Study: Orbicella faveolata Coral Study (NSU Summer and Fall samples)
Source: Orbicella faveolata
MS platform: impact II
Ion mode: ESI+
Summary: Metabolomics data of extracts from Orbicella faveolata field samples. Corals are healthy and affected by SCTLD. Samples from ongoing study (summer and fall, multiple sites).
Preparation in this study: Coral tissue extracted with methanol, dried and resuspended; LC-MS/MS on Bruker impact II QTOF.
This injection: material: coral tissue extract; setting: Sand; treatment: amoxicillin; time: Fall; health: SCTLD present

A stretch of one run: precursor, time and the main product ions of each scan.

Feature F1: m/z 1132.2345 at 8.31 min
86.0961(38.5)
185.1645(36.3)
213.1596(27.1)
326.2438(7.1)
1126.9927(7.4)
1132.2339(100.0)

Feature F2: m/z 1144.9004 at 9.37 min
86.0963(3.4)
169.0971(3.4)
277.1187(22.8)
474.1876(53.2)
1108.5498(8.6)
1144.8978(100.0)

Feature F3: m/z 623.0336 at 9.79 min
125.9912(20.5)
186.9632(8.6)
212.9162(6.3)
229.9218(7.8)
269.9353(18.8)
274.9330(11.8)
289.9429(23.5)
291.9404(17.5)
311.9488(11.9)
331.9536(41.3)
333.9480(11.5)
351.9596(24.9)
353.9555(13.8)
373.9644(13.3)
393.9703(61.7)
413.9771(33.3)
455.9870(34.8)
475.9937(42.7)
540.0063(100.0)

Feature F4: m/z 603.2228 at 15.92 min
105.0687(1.9)
145.1016(2.6)
471.2159(4.3)
473.1970(3.3)
484.1861(3.9)
499.2113(30.1)
520.2084(2.9)
527.2072(20.6)
545.2175(9.0)
603.2217(100.0)

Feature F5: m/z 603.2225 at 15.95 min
119.0848(1.6)
145.1004(1.8)
473.1976(3.8)
484.1871(4.3)
498.2042(33.7)
520.2100(2.7)
527.2071(21.1)
545.2167(8.4)
603.2212(100.0)

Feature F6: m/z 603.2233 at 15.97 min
119.0846(2.1)
473.1984(5.3)
483.2156(4.4)
488.2177(3.4)
498.2052(31.6)
520.2081(2.6)
527.2076(23.2)
545.2181(7.2)
603.2220(100.0)

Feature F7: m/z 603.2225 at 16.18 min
444.2307(3.8)
473.1969(3.6)
484.1878(3.9)
498.2053(34.3)
527.2073(21.6)
545.2181(9.8)
603.2223(100.0)

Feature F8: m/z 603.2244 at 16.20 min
471.2140(2.7)
473.1979(2.9)
484.1869(3.9)
498.2041(31.9)
520.2108(3.4)
527.2078(21.3)
603.2220(100.0)

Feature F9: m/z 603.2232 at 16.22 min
444.2311(2.8)
482.2095(3.0)
484.1903(4.4)
498.2054(31.2)
527.2089(21.1)
603.2220(100.0)

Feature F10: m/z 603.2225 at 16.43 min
482.2093(4.3)
499.2093(30.7)
527.2069(19.2)
603.2214(100.0)

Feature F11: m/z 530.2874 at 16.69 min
103.0385(12.0)
389.2679(45.2)
500.2205(19.8)
515.2437(100.0)

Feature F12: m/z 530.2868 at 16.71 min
103.0386(8.2)
389.2687(29.2)
500.2227(16.3)
515.2435(100.0)

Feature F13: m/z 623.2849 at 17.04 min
184.0719(5.3)
289.9427(7.1)
331.9541(10.7)
393.9705(18.0)
477.9900(18.8)
540.0063(39.6)
545.2545(29.3)
558.0177(15.0)
605.2754(8.6)
623.2852(100.0)

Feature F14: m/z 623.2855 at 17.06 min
184.0722(5.4)
269.9363(6.2)
289.9433(7.4)
331.9534(11.4)
393.9705(17.3)
455.9892(11.4)
477.9902(19.0)
540.0056(33.4)
545.2565(25.7)
558.0161(11.1)
573.2498(15.2)
605.2778(9.7)
623.2854(100.0)

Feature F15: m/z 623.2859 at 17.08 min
184.0733(5.0)
269.9378(6.0)
289.9424(7.3)
291.9385(4.8)
331.9535(11.8)
351.9600(7.2)
353.9556(4.3)
393.9707(19.9)
477.9894(17.9)
540.0062(35.3)
545.2545(29.1)
558.0178(12.7)
573.2518(13.6)
605.2754(9.6)
623.2845(100.0)

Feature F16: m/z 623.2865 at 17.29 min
289.9428(2.9)
331.9531(4.1)
351.9587(3.0)
393.9709(6.7)
413.9761(4.9)
455.9857(4.9)
459.2179(3.0)
475.9933(5.4)
477.9891(6.7)
486.2056(3.3)
503.2425(3.8)
535.2706(5.3)
540.0051(13.5)
545.2538(35.6)
558.0178(5.0)
573.2488(12.9)
605.2753(9.5)
623.2847(100.0)

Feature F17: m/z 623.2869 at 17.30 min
125.9917(1.5)
269.9369(1.7)
289.9436(3.0)
309.9518(1.4)
331.9536(4.2)
393.9713(6.5)
413.9775(3.3)
455.9890(4.8)
459.2175(3.3)
475.9924(4.3)
477.9904(7.3)
486.2072(3.4)
499.2112(1.6)
503.2432(3.4)
540.0067(12.5)
545.2546(33.7)
564.2740(4.5)
573.2498(12.2)
605.2759(8.8)
623.2853(100.0)

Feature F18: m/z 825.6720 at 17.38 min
86.0964(2.1)
184.0734(53.6)
191.1068(40.5)
215.1443(1.9)
395.3308(20.9)
413.3410(100.0)

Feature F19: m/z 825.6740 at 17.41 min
86.0969(1.7)
184.0730(57.4)
191.1064(37.0)
215.1436(2.4)
395.3306(20.3)
413.3407(100.0)

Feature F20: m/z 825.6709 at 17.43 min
86.0963(2.4)
184.0732(62.1)
191.1064(34.0)
215.1433(1.8)
395.3310(20.8)
413.3411(100.0)

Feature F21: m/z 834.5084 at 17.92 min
104.1065(3.3)
184.0736(100.0)
249.1851(10.9)
277.1801(62.9)
617.4753(9.0)
649.5015(7.2)
802.4819(7.8)
834.5101(30.0)

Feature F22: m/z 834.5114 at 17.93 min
104.1069(2.4)
111.0437(3.3)
137.0594(18.7)
184.0730(100.0)
231.1741(9.7)
249.1853(15.7)
277.1798(85.1)
341.3041(5.6)
617.4758(11.5)
649.5016(10.4)
802.4843(10.1)
834.5095(43.6)

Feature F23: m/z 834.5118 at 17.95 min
86.0959(2.8)
104.1072(2.2)
111.0443(3.5)
137.0594(23.0)
184.0733(89.5)
203.1806(4.8)
249.1852(19.7)
277.1797(100.0)
341.3038(4.6)
617.4775(13.0)
649.5029(10.5)
802.4843(10.8)
834.5098(45.4)

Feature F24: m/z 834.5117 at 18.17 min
86.0964(3.3)
137.0596(20.9)
184.0732(82.9)
203.1791(4.3)
249.1847(20.2)
277.1793(100.0)
617.4763(12.3)
649.5018(11.6)
802.4828(8.3)
834.5076(41.0)

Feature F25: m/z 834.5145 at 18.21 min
86.0969(2.7)
104.1072(3.0)
111.0439(5.1)
184.0733(77.9)
231.1750(10.5)
249.1847(17.7)
277.1802(100.0)
341.3053(5.9)
617.4763(12.0)
649.5035(10.5)
802.4865(9.3)
834.5106(43.6)

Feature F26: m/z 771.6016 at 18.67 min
86.0963(4.4)
124.9998(3.9)
184.0733(100.0)
185.0766(10.9)
769.5901(10.0)

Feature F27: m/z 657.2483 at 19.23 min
184.0738(4.6)
379.1503(4.9)
579.2159(24.0)
607.2091(18.9)
639.2351(15.8)
657.2454(100.0)

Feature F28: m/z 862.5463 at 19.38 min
104.1063(5.3)
184.0732(48.4)
305.2104(100.0)
645.5071(13.1)
862.5399(46.1)

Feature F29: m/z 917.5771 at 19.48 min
184.0733(7.9)
503.2434(5.2)
565.2449(8.9)
579.2602(25.4)
607.2535(12.2)
639.2794(20.1)
885.5496(6.7)
917.5748(100.0)

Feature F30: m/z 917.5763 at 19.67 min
184.0740(7.5)
503.2440(5.5)
552.2727(10.0)
565.2463(8.8)
579.2596(23.1)
607.2536(11.8)
639.2813(19.2)
885.5522(8.2)
917.5752(100.0)

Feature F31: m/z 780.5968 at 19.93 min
86.0964(3.0)
124.9996(2.3)
184.0734(100.0)
196.0743(9.4)
236.1496(5.6)
474.3795(10.6)
524.3590(3.2)
762.5873(17.9)
780.5953(12.8)

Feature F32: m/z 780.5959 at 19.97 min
86.0964(3.3)
124.9999(2.8)
184.0733(100.0)
196.0735(8.4)
236.1499(5.7)
474.3796(11.6)
524.3589(3.8)
762.5864(28.3)
780.5941(11.5)

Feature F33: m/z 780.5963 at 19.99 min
86.0963(3.5)
125.0002(2.0)
184.0734(100.0)
196.0731(9.2)
236.1490(7.1)
474.3797(14.6)
524.3589(4.4)
762.5881(28.3)
780.5960(11.7)

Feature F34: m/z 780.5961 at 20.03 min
86.0966(3.4)
124.9999(3.0)
184.0732(100.0)
196.0732(9.0)
236.1490(7.8)
474.3798(15.6)
524.3586(4.8)
762.5858(37.3)
780.5942(9.4)

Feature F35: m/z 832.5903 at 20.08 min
104.1065(35.9)
184.0729(100.0)
276.1434(2.8)
786.5528(5.9)
830.6469(5.3)
832.5894(55.7)

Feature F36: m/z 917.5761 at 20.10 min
503.2438(7.2)
521.2549(5.0)
552.2725(10.7)
565.2454(11.3)
579.2589(24.8)
607.2540(14.1)
639.2796(20.8)
885.5501(6.3)
917.5757(100.0)

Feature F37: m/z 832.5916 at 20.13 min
104.1070(39.9)
184.0733(100.0)
348.1631(3.3)
786.5507(5.6)
832.5897(60.9)

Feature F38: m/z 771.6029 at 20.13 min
86.0962(4.1)
104.1067(14.4)
132.1017(4.1)
184.0732(100.0)

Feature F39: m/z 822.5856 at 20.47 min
104.1068(100.0)
132.1017(30.6)
184.0734(39.3)
820.5702(22.6)
822.5851(89.2)

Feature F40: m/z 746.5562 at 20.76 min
104.1072(24.2)
184.0737(100.0)
744.5873(7.7)
746.5580(24.2)
